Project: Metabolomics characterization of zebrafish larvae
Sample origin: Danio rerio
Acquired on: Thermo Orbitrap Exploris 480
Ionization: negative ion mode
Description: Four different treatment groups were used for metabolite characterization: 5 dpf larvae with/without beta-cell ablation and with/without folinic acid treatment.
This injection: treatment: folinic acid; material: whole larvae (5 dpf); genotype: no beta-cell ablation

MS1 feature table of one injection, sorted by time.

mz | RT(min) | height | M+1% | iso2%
150.067 | 7.70 | 5.3e4 | - | -
291.131 | 7.71 | 5.2e5 | 14 | -
151.069 | 7.71 | 3.0e5 | - | -
109.041 | 7.71 | 2.8e5 | - | -
313.113 | 7.71 | 2.3e5 | - | -
146.059 | 7.71 | 2.2e5 | - | -
227.065 | 7.71 | 2.1e5 | - | -
250.050 | 7.71 | 2.0e5 | - | -
134.062 | 7.71 | 1.6e5 | - | -
312.026 | 7.71 | 1.3e5 | - | -
329.087 | 7.71 | 1.3e5 | - | -
280.995 | 7.71 | 1.2e5 | - | -
220.062 | 7.71 | 1.1e5 | - | -
437.102 | 7.71 | 8.1e4 | - | -
403.195 | 7.71 | 7.6e4 | - | -
335.139 | 7.71 | 7.4e4 | - | -
323.078 | 7.71 | 7.2e4 | - | -
101.072 | 7.71 | 6.8e4 | - | -
151.076 | 7.71 | 6.5e4 | - | -
84.045 | 7.71 | 6.1e4 | - | -
287.074 | 7.71 | 5.5e4 | - | -
134.018 | 7.72 | 1.0e5 | - | -
191.011 | 7.73 | 7.6e4 | - | -
145.055 | 7.74 | 1.8e5 | - | -
272.087 | 7.74 | 1.1e5 | - | -
211.109 | 7.74 | 9.6e4 | - | -
98.025 | 7.74 | 7.7e4 | - | -
182.059 | 7.74 | 7.6e4 | - | -
145.008 | 7.74 | 7.3e4 | - | -
383.115 | 7.74 | 6.5e4 | - | -
120.032 | 7.75 | 2.3e5 | - | -
255.139 | 7.75 | 1.1e5 | - | -
256.130 | 7.75 | 8.5e4 | - | -
378.013 | 7.75 | 6.5e4 | - | -
226.068 | 7.75 | 5.4e4 | - | -
287.101 | 7.76 | 3.6e5 | 11 | -
202.012 | 7.76 | 3.5e5 | - | -
265.056 | 7.76 | 2.9e5 | - | -
132.030 | 7.76 | 1.7e5 | - | -
108.042 | 7.76 | 1.2e5 | - | -
72.009 | 7.76 | 9.6e4 | - | -
837.848 | 7.76 | 9.0e4 | 116 | -
191.005 | 7.76 | 5.6e4 | - | -
288.061 | 7.76 | 5.3e4 | - | -
174.088 | 7.78 | 5.6e5 | 10 | -
229.023 | 7.78 | 3.9e5 | - | -
647.767 | 7.78 | 2.4e5 | 14 | -
678.279 | 7.78 | 1.6e5 | - | -
314.112 | 7.78 | 1.3e5 | - | -
114.020 | 7.78 | 1.1e5 | - | -
223.994 | 7.78 | 9.0e4 | - | -
416.215 | 7.78 | 7.1e4 | - | -
257.070 | 7.78 | 6.2e4 | - | -
231.060 | 7.78 | 6.0e4 | - | -
183.100 | 7.78 | 5.3e4 | - | -
648.268 | 7.79 | 4.3e5 | 10 | -
137.054 | 7.79 | 2.6e5 | - | -
374.075 | 7.79 | 2.0e5 | - | -
161.057 | 7.79 | 1.2e5 | - | -
275.094 | 7.79 | 1.2e5 | - | -
272.066 | 7.79 | 1.2e5 | - | -
647.265 | 7.79 | 1.1e5 | - | -
677.777 | 7.79 | 1.1e5 | - | -
697.257 | 7.79 | 9.9e4 | - | -
671.272 | 7.79 | 9.3e4 | - | -
387.200 | 7.79 | 8.5e4 | - | -
639.263 | 7.79 | 6.2e4 | - | -
251.005 | 7.79 | 5.5e4 | - | -
646.763 | 7.79 | 5.3e4 | - | -
342.120 | 7.80 | 2.3e5 | 15 | -
113.036 | 7.80 | 1.6e5 | - | -
196.895 | 7.80 | 1.3e5 | - | -
186.038 | 7.80 | 7.9e4 | - | -
240.120 | 7.80 | 6.3e4 | - | -
258.038 | 7.80 | 5.6e4 | - | -
239.077 | 7.81 | 2.1e5 | - | -
670.276 | 7.81 | 5.7e4 | 81 | -
222.062 | 7.82 | 2.6e5 | 10 | -
761.312 | 7.83 | 1.0e5 | - | -
762.315 | 7.84 | 4.4e5 | - | -
781.293 | 7.84 | 3.6e5 | - | -
730.800 | 7.84 | 3.3e5 | - | -
761.813 | 7.84 | 2.5e5 | 22 | -
755.307 | 7.84 | 2.4e5 | 12 | -
780.791 | 7.84 | 2.0e5 | 15 | -
730.298 | 7.84 | 1.8e5 | - | -
754.806 | 7.84 | 1.5e5 | 28 | -
722.798 | 7.84 | 1.1e5 | 133 | -
780.289 | 7.84 | 1.0e5 | - | -
729.796 | 7.84 | 9.9e4 | - | -
188.068 | 7.84 | 9.2e4 | - | -
81.368 | 7.84 | 7.3e4 | - | -
784.325 | 7.84 | 6.4e4 | 116 | -
779.788 | 7.84 | 6.4e4 | - | -
729.294 | 7.84 | 6.0e4 | - | -
823.336 | 7.84 | 5.8e4 | 87 | -
760.810 | 7.85 | 6.4e4 | - | -
179.038 | 7.88 | 1.5e5 | - | -
754.307 | 7.88 | 9.3e4 | - | -
847.354 | 7.88 | 6.9e4 | - | -
845.348 | 7.89 | 2.3e5 | - | -
401.130 | 7.89 | 1.7e5 | 15 | -
439.086 | 7.89 | 1.5e5 | - | -
365.051 | 7.89 | 1.1e5 | 22 | 40
341.109 | 7.89 | 1.1e5 | - | -
90.650 | 7.89 | 8.2e4 | - | -
863.323 | 7.89 | 7.9e4 | 156 | -
845.850 | 7.90 | 4.7e5 | 145 | -
838.842 | 7.90 | 2.6e5 | 143 | -
813.330 | 7.90 | 1.3e5 | - | -
806.834 | 7.90 | 1.1e5 | 124 | -
174.954 | 7.90 | 9.1e4 | - | -
837.341 | 7.90 | 8.5e4 | - | -
384.115 | 7.90 | 8.4e4 | - | -
387.115 | 7.90 | 8.1e4 | - | -
844.345 | 7.90 | 7.0e4 | 148 | -
156.001 | 7.90 | 6.6e4 | - | -
814.334 | 7.91 | 5.1e5 | 159 | -
864.828 | 7.91 | 3.9e5 | 159 | -
813.832 | 7.91 | 2.5e5 | - | -
88.004 | 7.91 | 1.9e5 | - | -
837.841 | 7.91 | 1.6e5 | 95 | -
90.706 | 7.91 | 1.5e5 | - | -
90.650 | 7.91 | 9.5e4 | - | -
857.342 | 7.91 | 6.2e4 | - | -
458.226 | 7.91 | 6.0e4 | - | -
888.297 | 7.92 | 8.6e4 | 138 | -
812.829 | 7.92 | 6.6e4 | - | -
156.997 | 7.94 | 1.8e5 | - | -
96.976 | 7.94 | 1.1e5 | - | -
176.949 | 7.94 | 9.3e4 | - | -
761.757 | 7.95 | 1.7e5 | 66 | -
357.178 | 7.95 | 1.4e5 | 21 | -
94.981 | 7.95 | 1.1e5 | - | -
711.234 | 7.95 | 5.8e4 | 65 | -
202.066 | 7.95 | 5.5e4 | - | -
451.126 | 7.96 | 1.5e5 | - | -
302.147 | 7.96 | 1.2e5 | - | -
318.169 | 7.96 | 8.4e4 | - | -
252.988 | 7.96 | 8.2e4 | - | -
399.155 | 7.96 | 8.0e4 | - | -
225.061 | 7.97 | 2.3e5 | - | -
898.370 | 7.97 | 2.2e5 | 149 | -
353.149 | 7.97 | 2.1e5 | - | -
413.170 | 7.97 | 1.5e5 | - | -
277.033 | 7.97 | 8.6e4 | - | -
229.094 | 7.97 | 7.7e4 | - | -
274.141 | 7.99 | 4.3e5 | 13 | -
288.169 | 7.99 | 1.8e5 | - | -
120.032 | 8.01 | 2.1e5 | - | -
252.039 | 8.01 | 1.8e5 | 8 | -
96.976 | 8.01 | 8.9e4 | - | -
288.131 | 8.02 | 2.7e5 | 15 | -
286.189 | 8.03 | 9.9e4 | - | -
140.986 | 8.05 | 1.6e5 | - | -
485.161 | 8.06 | 7.4e4 | - | -
124.002 | 8.11 | 2.2e5 | - | -
228.144 | 8.11 | 7.0e4 | - | -
222.135 | 8.12 | 3.3e5 | 12 | -
258.182 | 8.12 | 1.5e5 | 16 | -
239.115 | 8.12 | 1.5e5 | - | -
266.088 | 8.12 | 5.8e4 | 30 | -
155.060 | 8.12 | 5.3e4 | - | -
205.119 | 8.13 | 1.6e5 | 10 | -
127.001 | 8.15 | 2.5e5 | - | -
188.104 | 8.15 | 9.4e4 | 12 | -
309.132 | 8.16 | 7.2e4 | - | -
208.119 | 8.17 | 1.3e5 | - | -
93.009 | 8.19 | 1.7e5 | - | -
88.004 | 8.19 | 1.7e5 | - | -
244.093 | 8.20 | 3.4e5 | - | -
112.986 | 8.20 | 2.1e5 | - | -
267.079 | 8.20 | 1.3e5 | - | -
247.093 | 8.20 | 8.8e4 | - | -
343.074 | 8.20 | 7.7e4 | - | -
243.090 | 8.20 | 7.5e4 | - | -
127.001 | 8.21 | 2.5e5 | - | -
197.102 | 8.23 | 3.6e5 | - | -
296.083 | 8.23 | 1.2e5 | - | -
197.109 | 8.23 | 6.8e4 | - | -
220.088 | 8.24 | 1.9e5 | - | -
243.042 | 8.24 | 1.1e5 | - | -
196.099 | 8.24 | 7.1e4 | - | -
319.037 | 8.24 | 6.7e4 | - | -
195.051 | 8.26 | 4.6e5 | - | -
120.032 | 8.26 | 1.9e5 | - | -
643.089 | 8.26 | 6.7e4 | - | -
124.002 | 8.27 | 3.0e5 | - | -
272.173 | 8.27 | 5.5e4 | - | -
116.929 | 8.28 | 1.6e5 | - | -
119.035 | 8.31 | 2.9e5 | - | -
124.002 | 8.33 | 3.1e5 | - | -
103.015 | 8.33 | 1.4e5 | - | -
116.929 | 8.34 | 2.0e5 | - | -
101.024 | 8.34 | 1.3e5 | - | -
689.295 | 8.34 | 7.6e4 | - | -
109.986 | 8.36 | 6.9e4 | - | -
260.136 | 8.36 | 5.8e4 | - | -
93.009 | 8.37 | 1.5e5 | - | -
194.906 | 8.39 | 4.8e5 | - | -
